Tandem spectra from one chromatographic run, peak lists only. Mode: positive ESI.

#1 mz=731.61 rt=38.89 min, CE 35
mz,intensity
530.44,33
590.41,257
606.52,49
654.40,113
692.46,34
704.31,55
713.31,999

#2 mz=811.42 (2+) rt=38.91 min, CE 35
mz,intensity
666.06,218
666.91,62
680.08,715
680.95,116
722.61,174
723.49,50
727.61,61
728.34,33
736.60,999
737.43,203
788.13,171
789.00,43
793.52,77
994.36,42
1065.35,94
1066.46,66
1164.40,180
1165.45,167
1166.48,64
1221.47,108
1222.40,83
1223.46,49

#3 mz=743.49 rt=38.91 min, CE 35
mz,intensity
311.32,50
315.37,86
317.32,73
335.47,70
448.25,58
456.00,34
464.96,67
497.66,31
571.39,999
607.06,448
608.31,81
609.25,34
623.16,53
626.31,38
645.53,70
646.61,251
656.11,458
665.86,57
680.25,110
693.68,729
694.63,128
725.15,165
727.77,109
729.36,39

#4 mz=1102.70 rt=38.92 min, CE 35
mz,intensity
339.10,89
392.19,34
485.24,167
486.21,256
487.12,49
504.26,67
514.20,32
536.40,37
537.34,32
607.25,86
608.26,116
632.42,38
633.27,39
647.22,247
648.27,262
665.20,874
666.18,999
746.27,78
835.32,39
860.18,34
874.35,34
891.61,34
892.55,82
893.40,50
970.96,40
971.64,34
989.32,61
1043.75,111
1044.46,258
1083.53,78
1084.62,349

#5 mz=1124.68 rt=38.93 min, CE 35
mz,intensity
864.43,41
994.54,49
995.62,82
1038.55,61
1065.55,508
1066.55,999
1067.60,66
1096.62,35
1105.57,106
1106.59,275

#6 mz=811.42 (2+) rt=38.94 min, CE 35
mz,intensity
308.16,31
665.75,124
666.55,162
680.04,630
680.94,147
722.65,172
723.54,37
727.63,63
736.59,999
737.46,165
780.38,33
788.04,170
788.89,47
793.12,67
794.03,48
994.40,48
1065.37,91
1066.42,62
1164.46,162
1165.45,174
1166.58,37
1221.45,91
1222.48,108

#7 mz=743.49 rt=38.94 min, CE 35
mz,intensity
229.14,33
311.43,105
315.54,88
317.15,50
335.25,39
392.57,41
412.57,57
459.41,65
497.60,40
565.40,39
571.43,999
589.49,47
602.55,32
607.26,365
608.25,70
609.28,81
646.42,249
655.75,760
656.54,256
657.34,58
666.53,52
667.66,32
679.72,81
681.01,70
684.03,43
684.72,54
688.36,184
693.21,350
693.95,646
697.32,70
698.23,41
707.42,52
725.24,97
727.44,72
728.07,83
731.28,60

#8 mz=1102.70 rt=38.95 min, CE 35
mz,intensity
339.25,129
391.30,41
392.34,33
422.30,30
485.28,165
486.25,232
487.36,54
504.34,55
515.31,30
607.31,117
608.27,102
632.12,40
647.26,219
648.37,273
665.21,715
666.22,999
834.18,36
835.27,35
875.18,32
876.22,32
892.32,120
893.38,50
971.33,87
989.11,35
1043.86,104
1044.49,183
1084.40,375

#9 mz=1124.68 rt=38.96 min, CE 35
mz,intensity
994.59,32
995.53,88
1038.52,66
1065.55,268
1066.56,999
1067.60,70
1096.66,31
1105.68,85
1106.57,264

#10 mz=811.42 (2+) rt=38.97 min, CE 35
mz,intensity
666.06,236
666.95,45
680.02,636
680.93,148
722.58,183
723.33,44
727.78,59
736.54,999
737.38,199
787.84,107
788.53,105
793.16,65
793.92,38
994.38,54
1065.42,86
1066.47,67
1164.44,193
1165.43,153
1166.42,54
1221.50,81
1222.49,75

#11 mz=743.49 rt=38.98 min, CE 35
mz,intensity
315.33,60
420.24,33
571.35,999
607.30,272
608.31,43
628.44,62
646.40,130
655.71,216
672.64,48
679.88,43
685.19,30
687.45,31
693.41,295
694.12,62
715.84,43
727.91,38
728.69,32
729.40,31

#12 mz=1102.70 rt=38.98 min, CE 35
mz,intensity
339.21,90
340.22,48
372.31,52
391.28,53
485.26,215
486.08,251
487.24,56
504.16,42
505.27,56
514.11,34
515.20,34
607.19,115
608.18,78
632.21,39
647.26,302
648.28,232
665.21,999
666.19,926
835.40,33
874.47,38
875.38,37
891.16,34
892.20,139
893.38,35
971.31,41
989.39,72
1043.49,71
1044.41,213
1083.61,167
1084.57,365

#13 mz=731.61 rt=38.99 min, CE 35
mz,intensity
337.27,30
590.30,242
654.30,135
713.33,999

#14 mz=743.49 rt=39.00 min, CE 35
mz,intensity
335.17,75
390.90,37
396.16,43
471.01,46
474.58,43
497.43,38
509.34,78
537.99,43
571.25,999
571.86,44
590.14,30
605.55,31
606.33,76
607.19,435
608.21,168
642.72,82
646.09,63
646.96,64
655.87,323
657.24,52
672.03,32
679.62,93
680.41,132
684.37,249
693.49,846
694.21,182
696.75,36
716.31,40
720.69,31
722.72,157
725.32,215
727.99,196
729.08,87

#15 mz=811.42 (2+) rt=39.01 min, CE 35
mz,intensity
308.22,52
439.22,34
456.13,30
538.13,39
611.44,40
666.07,322
666.86,78
671.48,39
679.76,537
680.41,697
681.46,39
722.66,287
723.58,56
727.71,103
728.47,87
736.33,726
736.96,999
737.79,71
788.13,230
789.06,52
793.18,117
793.98,84
994.38,69
995.39,40
1065.37,153
1066.43,106
1067.37,32
1136.54,32
1164.48,250
1165.48,250
1166.49,75
1221.49,180
1222.52,149
1223.46,41

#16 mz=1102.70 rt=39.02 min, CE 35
mz,intensity
339.17,73
357.24,36
372.30,55
391.20,65
485.33,234
486.25,241
487.35,59
504.17,44
505.07,44
514.10,62
598.32,71
599.36,31
607.29,112
608.18,84
633.18,38
647.21,219
648.18,254
665.28,909
666.22,999
746.46,38
835.26,39
859.42,32
860.32,33
875.13,36
892.40,124
893.46,85
971.08,78
1044.15,240
1083.53,93
1084.48,420

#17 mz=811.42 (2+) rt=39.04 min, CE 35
mz,intensity
308.22,36
421.26,33
439.06,31
533.47,34
666.03,380
667.05,66
679.78,582
680.46,675
681.45,33
722.58,231
723.46,70
727.71,132
728.63,55
736.28,855
736.99,999
737.97,41
780.34,34
788.12,252
788.96,82
792.72,31
793.66,129
994.54,69
995.45,60
1065.42,125
1066.43,120
1067.44,34
1164.42,302
1165.41,185
1166.41,76
1221.50,142
1222.50,114
1223.45,67

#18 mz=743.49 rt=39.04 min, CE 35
mz,intensity
311.38,63
317.23,41
335.65,45
448.65,56
499.41,35
515.37,41
570.83,120
571.46,999
607.37,379
608.37,126
609.18,31
645.08,35
646.49,44
647.12,112
650.77,49
651.64,59
655.84,274
656.60,123
679.94,54
680.82,34
683.68,80
688.37,60
693.61,406
694.61,45
695.24,46
725.31,89

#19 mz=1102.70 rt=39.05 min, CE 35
mz,intensity
339.17,87
372.17,43
391.18,37
392.22,33
485.31,217
486.20,174
487.19,43
504.23,59
514.20,30
535.87,36
536.87,47
607.19,96
608.35,118
619.40,38
647.18,207
648.34,259
665.25,908
666.21,999
745.37,36
746.23,38
891.59,32
892.34,105
893.32,70
971.46,66
989.34,66
1043.56,82
1044.32,237
1074.29,46
1083.50,90
1084.62,444

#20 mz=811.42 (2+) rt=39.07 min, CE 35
mz,intensity
308.24,45
665.73,148
666.35,221
667.10,52
671.20,37
679.73,383
680.44,629
681.40,41
714.54,32
722.63,200
723.53,45
727.94,87
736.25,575
736.95,999
737.93,64
788.11,193
789.05,53
792.76,41
793.54,66
994.40,55
995.40,41
1065.42,110
1066.43,68
1164.44,229
1165.48,179
1166.56,54
1221.47,117
1222.47,145
1223.62,50

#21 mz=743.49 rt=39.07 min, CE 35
mz,intensity
261.23,34
275.92,37
294.41,34
311.31,57
335.40,43
489.00,44
497.26,48
511.38,49
531.30,52
571.36,999
607.34,411
608.38,83
611.40,49
636.30,52
646.73,125
655.68,351
666.62,77
679.48,65
680.37,96
681.02,92
684.37,39
691.44,60
693.68,668
694.86,80
725.08,65
727.72,141

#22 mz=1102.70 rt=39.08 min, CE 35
mz,intensity
339.18,87
372.19,31
391.12,48
392.25,38
485.24,203
486.21,194
487.25,56
504.29,65
505.28,49
607.30,95
608.32,85
620.28,43
632.36,41
633.20,49
637.34,31
647.22,246
648.21,287
665.24,763
666.23,999
746.07,37
834.33,32
891.36,38
892.33,60
893.31,67
971.35,57
989.34,62
1043.29,51
1044.39,227
1074.53,47
1083.46,67
1084.47,344

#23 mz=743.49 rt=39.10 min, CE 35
mz,intensity
241.37,54
261.95,36
311.15,55
317.32,50
335.29,48
389.42,32
395.32,36
428.44,33
469.47,33
515.27,85
571.40,999
606.78,76
607.41,217
608.22,247
609.55,41
645.54,72
655.99,75
657.25,36
679.68,122
680.33,73
684.04,86
687.04,59
693.13,62
693.76,674
694.76,48
714.81,58
722.26,105
722.91,41
725.06,114
725.74,47
728.14,44

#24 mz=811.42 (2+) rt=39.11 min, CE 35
mz,intensity
308.20,41
665.78,125
666.46,176
680.02,678
680.90,105
722.66,176
723.40,47
727.67,76
736.56,999
737.47,198
788.13,160
788.93,38
792.78,46
793.54,69
994.38,60
1065.34,75
1066.35,68
1164.44,177
1165.48,157
1166.46,42
1221.41,116
1222.37,91
1223.53,36

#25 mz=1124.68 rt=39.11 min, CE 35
mz,intensity
864.43,37
994.66,47
995.53,71
1038.59,56
1065.51,314
1066.54,999
1067.54,79
1096.60,32
1105.67,90
1106.60,243

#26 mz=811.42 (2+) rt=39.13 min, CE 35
mz,intensity
308.27,36
666.04,221
666.93,50
679.73,295
680.47,429
722.62,169
723.42,48
727.77,48
728.63,31
736.56,999
737.41,132
788.10,163
788.92,43
793.06,78
793.96,43
994.38,47
1065.45,71
1066.37,50
1164.39,168
1165.45,141
1166.40,41
1221.51,113
1222.52,61
1223.51,33

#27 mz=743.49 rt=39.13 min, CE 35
mz,intensity
273.11,33
291.20,53
311.69,56
315.45,51
317.29,120
335.36,103
353.03,51
397.43,105
445.20,44
497.55,43
515.47,55
528.26,31
570.92,257
571.54,999
576.26,44
607.38,422
608.33,128
645.72,64
646.44,86
655.69,435
656.64,107
658.65,82
679.73,59
683.94,87
693.53,377
694.15,150
724.97,54
727.91,51

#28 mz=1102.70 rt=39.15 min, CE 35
mz,intensity
339.11,106
340.11,31
372.15,42
391.23,67
485.33,244
486.24,199
487.15,72
504.18,75
514.41,40
536.24,33
599.30,39
607.15,102
608.26,101
619.33,30
632.25,42
633.32,44
647.28,321
648.37,277
665.17,961
666.22,999
834.33,37
875.36,39
891.27,61
892.30,73
893.40,62
971.43,61
989.26,50
1044.19,305
1083.55,165
1084.53,376

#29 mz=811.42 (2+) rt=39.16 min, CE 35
mz,intensity
308.23,33
456.18,38
666.11,235
666.94,72
671.71,33
680.08,673
680.93,143
722.70,193
728.02,81
736.65,999
737.48,203
787.77,45
788.48,129
793.55,77
794.36,30
994.32,41
995.40,45
1065.36,57
1066.44,78
1164.45,153
1165.41,208
1166.37,59
1221.43,72
1222.50,97
1223.46,37

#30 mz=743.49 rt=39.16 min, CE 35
mz,intensity
311.06,43
315.46,31
317.42,60
448.08,65
497.58,77
525.35,56
533.35,82
571.34,999
589.39,54
605.17,31
607.24,361
608.41,228
646.79,152
655.89,201
680.01,59
680.91,89
684.11,117
684.94,61
687.52,47
691.13,35
693.53,578
694.34,161
707.73,32
712.23,35
724.79,100
725.59,56
728.30,37

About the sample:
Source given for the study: Spinacia oleracea
Instrument: LTQ-FT (Thermo Fisher Scientific)
Sample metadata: treatment: no film; cultivar: Nihon; tissue: leaf
